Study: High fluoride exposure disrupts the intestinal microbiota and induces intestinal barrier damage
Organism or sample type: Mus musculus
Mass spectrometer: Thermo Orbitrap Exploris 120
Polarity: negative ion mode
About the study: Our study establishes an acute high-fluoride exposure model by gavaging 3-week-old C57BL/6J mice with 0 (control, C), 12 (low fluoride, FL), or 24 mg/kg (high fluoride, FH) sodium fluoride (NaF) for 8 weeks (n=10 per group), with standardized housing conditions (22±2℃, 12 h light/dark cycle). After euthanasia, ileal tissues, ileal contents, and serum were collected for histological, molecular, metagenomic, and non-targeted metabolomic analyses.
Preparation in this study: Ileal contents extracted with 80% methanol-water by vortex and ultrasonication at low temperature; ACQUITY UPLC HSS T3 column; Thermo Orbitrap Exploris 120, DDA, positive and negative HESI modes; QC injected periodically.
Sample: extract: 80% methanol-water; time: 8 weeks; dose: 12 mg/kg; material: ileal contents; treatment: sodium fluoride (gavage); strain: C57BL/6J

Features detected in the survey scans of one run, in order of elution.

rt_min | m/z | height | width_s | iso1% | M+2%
3.28 | 329.0902 | 4.5e5 | 2 | - | -
3.28 | 224.0559 | 4.5e5 | 2 | - | -
3.28 | 609.2165 | 4.1e5 | 2 | 34 | -
3.29 | 315.0954 | 9.5e5 | 2 | 15 | -
3.29 | 128.0350 | 8.0e5 | 3 | - | -
3.29 | 356.1087 | 6.9e5 | 2 | 17 | -
3.29 | 275.1031 | 6.8e5 | 2 | 17 | -
3.29 | 393.0379 | 5.8e5 | 2 | 17 | -
3.30 | 278.1062 | 6.6e5 | 3 | 14 | -
3.30 | 425.1413 | 6.3e5 | 2 | 20 | -
3.31 | 316.1296 | 8.0e5 | 2 | 15 | -
3.31 | 252.0873 | 6.7e5 | 2 | 16 | -
3.31 | 138.0557 | 6.0e5 | 2 | - | -
3.31 | 182.0455 | 4.9e5 | 2 | - | -
3.31 | 369.1182 | 4.1e5 | 2 | - | -
3.32 | 383.0908 | 6.8e5 | 3 | 19 | -
3.32 | 286.1766 | 6.7e5 | 2 | 13 | -
3.32 | 258.0436 | 4.0e5 | 3 | 13 | -
3.32 | 411.0740 | 5.5e5 | 4 | - | -
3.33 | 243.1709 | 1.1e6 | 2 | 12 | -
3.33 | 260.1036 | 5.6e5 | 2 | 15 | -
3.33 | 339.1076 | 3.1e6 | 2 | 16 | 3
3.34 | 293.1500 | 1.1e6 | 2 | 17 | -
3.34 | 220.0645 | 1.0e6 | 2 | 10 | 5
3.34 | 327.1343 | 4.8e5 | 2 | 23 | -
3.34 | 427.2331 | 4.2e5 | 2 | 19 | -
3.34 | 137.0241 | 2.3e6 | 1 | - | -
3.34 | 212.0924 | 1.2e6 | 2 | 12 | -
3.35 | 524.2719 | 6.7e5 | 3 | 30 | -
3.35 | 247.0277 | 4.4e5 | 4 | 11 | -
3.35 | 258.1341 | 2.2e6 | 2 | 12 | -
3.36 | 261.1273 | 1.4e6 | 2 | 10 | -
3.36 | 369.0276 | 5.2e5 | 4 | 18 | -
3.36 | 242.0220 | 4.6e5 | 2 | 16 | 38
3.36 | 269.0409 | 4.4e5 | 2 | - | -
3.36 | 346.1320 | 1.7e6 | 2 | 17 | 5
3.37 | 385.1064 | 1.0e6 | 3 | 18 | -
3.37 | 316.1758 | 5.3e5 | 2 | 15 | -
3.37 | 422.1559 | 1.5e6 | 2 | 26 | 4
3.37 | 391.1364 | 6.4e5 | 2 | 32 | -
3.38 | 75.0086 | 1.6e6 | 8 | - | -
3.38 | 365.1960 | 6.0e5 | 2 | 23 | -
3.38 | 242.9964 | 2.4e6 | 4 | 11 | 4
3.38 | 263.1396 | 1.1e6 | 2 | 15 | -
3.38 | 279.1190 | 4.8e5 | 2 | - | -
3.39 | 293.0984 | 5.9e5 | 2 | - | -
3.39 | 397.0956 | 4.3e5 | 3 | 22 | -
3.39 | 313.0856 | 4.0e5 | 3 | 13 | 12
3.39 | 188.0924 | 1.2e6 | 2 | 10 | -
3.39 | 356.1817 | 5.0e5 | 3 | 25 | -
3.39 | 363.1187 | 4.9e5 | 2 | 22 | -
3.40 | 539.2488 | 2.3e6 | 2 | 30 | -
3.40 | 369.1181 | 2.0e6 | 2 | 18 | -
3.40 | 630.2616 | 5.4e5 | 2 | 25 | -
3.40 | 259.1183 | 3.9e5 | 3 | - | -
3.41 | 487.2397 | 6.4e5 | 2 | 25 | -
3.41 | 295.1119 | 5.9e5 | 2 | 19 | -
3.41 | 294.1011 | 3.8e5 | 3 | - | -
3.41 | 243.1709 | 2.0e6 | 3 | - | -
3.42 | 300.1347 | 7.8e5 | 2 | 14 | -
3.42 | 270.0977 | 6.8e5 | 2 | 15 | -
3.42 | 272.1134 | 6.6e5 | 4 | 13 | 27
3.42 | 402.1331 | 6.4e5 | 2 | 21 | -
3.42 | 347.0367 | 3.8e5 | 2 | - | -
3.42 | 375.1306 | 6.1e5 | 2 | 21 | -
3.43 | 421.1355 | 3.0e6 | 2 | 19 | 4
3.43 | 411.1065 | 7.3e5 | 2 | 24 | 31
3.43 | 325.0718 | 5.0e5 | 2 | - | -
3.43 | 411.0740 | 8.4e5 | 3 | 26 | -
3.43 | 308.0980 | 8.2e5 | 2 | - | -
3.43 | 350.1269 | 4.1e5 | 3 | 16 | -
3.44 | 220.0610 | 6.5e5 | 2 | 14 | -
3.44 | 75.0086 | 1.4e6 | 2 | - | -
3.44 | 245.0120 | 6.1e5 | 4 | 10 | 10
3.45 | 377.1235 | 8.0e5 | 2 | 21 | -
3.45 | 730.3222 | 3.8e5 | 2 | 80 | -
3.45 | 388.1717 | 5.9e5 | 2 | 19 | -
3.46 | 351.0681 | 1.1e6 | 2 | 17 | 10
3.46 | 327.1343 | 6.3e5 | 2 | 32 | -
3.46 | 320.1166 | 4.7e5 | 2 | - | -
3.46 | 274.1291 | 2.7e6 | 2 | 12 | 2
3.46 | 485.2244 | 1.6e6 | 2 | 25 | -
3.46 | 323.1452 | 4.7e5 | 2 | 15 | -
3.47 | 369.1183 | 3.1e6 | 2 | 17 | 3
3.47 | 306.1010 | 6.3e5 | 3 | - | -
3.47 | 258.1342 | 3.1e6 | 2 | 12 | -
3.47 | 75.0086 | 1.4e6 | 2 | - | -
3.47 | 189.8576 | 6.1e5 | 13 | - | -
3.47 | 321.1297 | 5.0e5 | 2 | 23 | -
3.47 | 661.2323 | 3.7e5 | 2 | 40 | -
3.48 | 559.2249 | 1.3e6 | 2 | 26 | 6
3.48 | 404.1914 | 6.8e5 | 2 | 21 | -
3.48 | 241.1189 | 4.9e5 | 2 | - | -
3.48 | 416.0589 | 3.7e5 | 4 | 18 | -
3.48 | 328.1257 | 7.9e5 | 2 | 14 | -
3.48 | 387.1222 | 4.2e5 | 3 | 20 | -
3.49 | 75.0086 | 1.4e6 | 2 | - | -
3.49 | 319.1392 | 8.5e5 | 2 | 16 | -
3.49 | 409.0589 | 6.7e5 | 3 | 18 | -
3.49 | 286.1292 | 4.6e5 | 2 | 15 | -
3.49 | 212.0019 | 3.2e6 | 5 | 8 | -
3.49 | 259.0753 | 8.3e5 | 2 | 10 | -
3.49 | 311.9315 | 4.2e5 | 2 | - | -
3.50 | 197.8076 | 1.9e6 | 5 | - | -
3.50 | 195.8105 | 1.6e6 | 4 | - | -
3.50 | 199.8046 | 8.9e5 | 5 | - | -
3.50 | 511.1383 | 7.5e5 | 3 | 24 | -
3.50 | 289.0745 | 6.0e5 | 3 | 14 | -
3.51 | 295.1115 | 1.0e6 | 2 | 14 | -
3.51 | 273.0908 | 7.8e5 | 3 | - | -
3.51 | 364.1505 | 5.0e5 | 2 | 19 | -
3.51 | 228.1237 | 4.7e5 | 2 | 16 | -
3.52 | 363.1437 | 5.7e5 | 2 | - | -
3.52 | 580.2236 | 4.7e5 | 2 | 27 | -
3.52 | 165.0189 | 2.1e6 | 15 | - | -
3.52 | 332.0801 | 1.3e6 | 2 | 15 | 6
3.52 | 877.2007 | 5.9e5 | 2 | 43 | -
3.52 | 350.1267 | 3.9e5 | 3 | 19 | -
3.53 | 991.2429 | 3.0e6 | 2 | 47 | 24
3.53 | 406.1167 | 8.5e5 | 3 | 15 | -
3.53 | 224.1147 | 6.7e5 | 2 | - | -
3.53 | 708.1273 | 6.5e5 | 2 | 32 | 17
3.53 | 517.1000 | 6.2e5 | 3 | 24 | -
3.53 | 330.0644 | 6.1e5 | 3 | 21 | -
3.53 | 309.1007 | 5.5e5 | 10 | 16 | -
3.53 | 370.0678 | 4.8e5 | 2 | 18 | -
3.53 | 75.0086 | 1.5e6 | 7 | - | -
3.53 | 402.0053 | 5.9e5 | 3 | 17 | -
3.54 | 306.1009 | 5.5e5 | 3 | 18 | -
3.55 | 241.1188 | 1.2e6 | 2 | 11 | 11
3.55 | 482.1691 | 5.6e5 | 3 | 24 | -
3.55 | 277.1551 | 1.1e6 | 2 | - | -
3.55 | 331.1179 | 1.0e6 | 2 | 19 | -
3.56 | 301.1396 | 5.5e5 | 2 | 13 | -
3.56 | 372.1476 | 4.1e5 | 2 | 23 | -
3.56 | 365.0803 | 2.1e6 | 3 | 17 | -
3.56 | 239.0379 | 5.9e5 | 3 | 14 | -
3.56 | 215.0921 | 6.8e5 | 5 | - | -
3.57 | 287.0225 | 2.9e6 | 4 | 11 | 5
3.57 | 515.1913 | 4.6e5 | 3 | 29 | -
3.58 | 435.1402 | 8.1e5 | 2 | 22 | 9
3.58 | 662.3202 | 5.4e5 | 3 | 45 | -
3.58 | 383.0911 | 4.6e5 | 3 | 20 | -
3.58 | 89.0242 | 3.2e6 | 2 | - | -
3.58 | 287.1857 | 2.0e6 | 2 | 17 | -
3.58 | 242.1029 | 5.9e5 | 3 | 13 | -
3.59 | 328.1228 | 6.9e5 | 2 | 18 | -
3.59 | 291.0649 | 2.2e6 | 3 | 10 | -
3.59 | 323.0798 | 5.2e5 | 3 | 14 | -
3.59 | 411.2014 | 4.8e5 | 2 | 22 | -
3.59 | 409.2219 | 4.0e5 | 4 | - | -
3.60 | 393.1907 | 4.9e5 | 2 | 26 | -
3.60 | 421.1828 | 8.1e5 | 2 | 25 | -
3.61 | 243.1232 | 1.9e6 | 2 | 14 | -
3.61 | 213.0764 | 1.2e6 | 2 | 10 | -
3.61 | 213.9633 | 8.7e5 | 9 | 8 | -
3.61 | 559.0212 | 5.8e5 | 3 | 22 | 9
3.61 | 247.1181 | 5.8e5 | 2 | - | -
3.61 | 436.1062 | 6.8e5 | 3 | 26 | -
3.61 | 681.1847 | 4.7e5 | 7 | - | -
3.62 | 377.1959 | 2.3e6 | 4 | - | -
3.62 | 403.1535 | 7.5e5 | 2 | 20 | -
3.62 | 363.1801 | 5.7e5 | 2 | 24 | -
3.62 | 308.1165 | 5.1e5 | 6 | - | -
3.62 | 375.1076 | 7.0e5 | 2 | 19 | -
3.62 | 228.1236 | 4.9e5 | 2 | 15 | -
3.63 | 379.0958 | 7.6e5 | 3 | 22 | -
3.63 | 216.1237 | 4.5e5 | 2 | 10 | -
3.63 | 663.1740 | 9.1e5 | 7 | - | -
3.64 | 244.1185 | 4.4e5 | 2 | - | -
3.64 | 395.0793 | 4.4e5 | 4 | - | -
3.64 | 481.2433 | 6.2e5 | 3 | 30 | -
3.64 | 393.1757 | 5.1e5 | 2 | 16 | -
3.64 | 511.1374 | 4.8e5 | 3 | 28 | -
3.65 | 409.0588 | 1.2e6 | 4 | 22 | -
3.65 | 342.1911 | 8.4e5 | 2 | 19 | -
3.65 | 223.9886 | 5.3e5 | 9 | - | -
3.65 | 237.0798 | 4.9e5 | 7 | - | -
3.65 | 230.1029 | 4.8e5 | 2 | - | -
3.65 | 381.2272 | 1.7e6 | 3 | 26 | -
3.65 | 321.1449 | 7.8e5 | 2 | 20 | -
3.65 | 378.1994 | 5.6e5 | 4 | - | -
3.65 | 404.1738 | 5.6e5 | 2 | 22 | -
3.65 | 275.1032 | 5.5e5 | 2 | 16 | -
3.65 | 383.0915 | 4.2e5 | 3 | - | -
3.66 | 516.2626 | 2.1e6 | 3 | 30 | 6
3.66 | 347.1337 | 1.7e6 | 2 | 16 | -
3.66 | 427.2329 | 7.7e5 | 3 | 23 | -
3.66 | 532.2816 | 6.6e5 | 4 | - | -
3.66 | 316.1659 | 6.2e5 | 2 | 14 | -
3.66 | 244.5620 | 4.2e5 | 8 | - | -
3.66 | 364.1786 | 3.1e6 | 3 | 16 | 4
3.66 | 317.1235 | 1.2e6 | 2 | 17 | -
3.66 | 395.2065 | 9.5e5 | 2 | 25 | -
3.66 | 318.1009 | 7.6e5 | 4 | 16 | -
3.66 | 358.0954 | 4.7e5 | 2 | 15 | -
3.67 | 365.0803 | 1.4e6 | 3 | 20 | 3
3.67 | 131.0710 | 1.2e6 | 4 | 7 | -
3.67 | 311.1394 | 1.9e6 | 2 | 20 | -
3.67 | 75.0086 | 1.4e6 | 4 | - | -
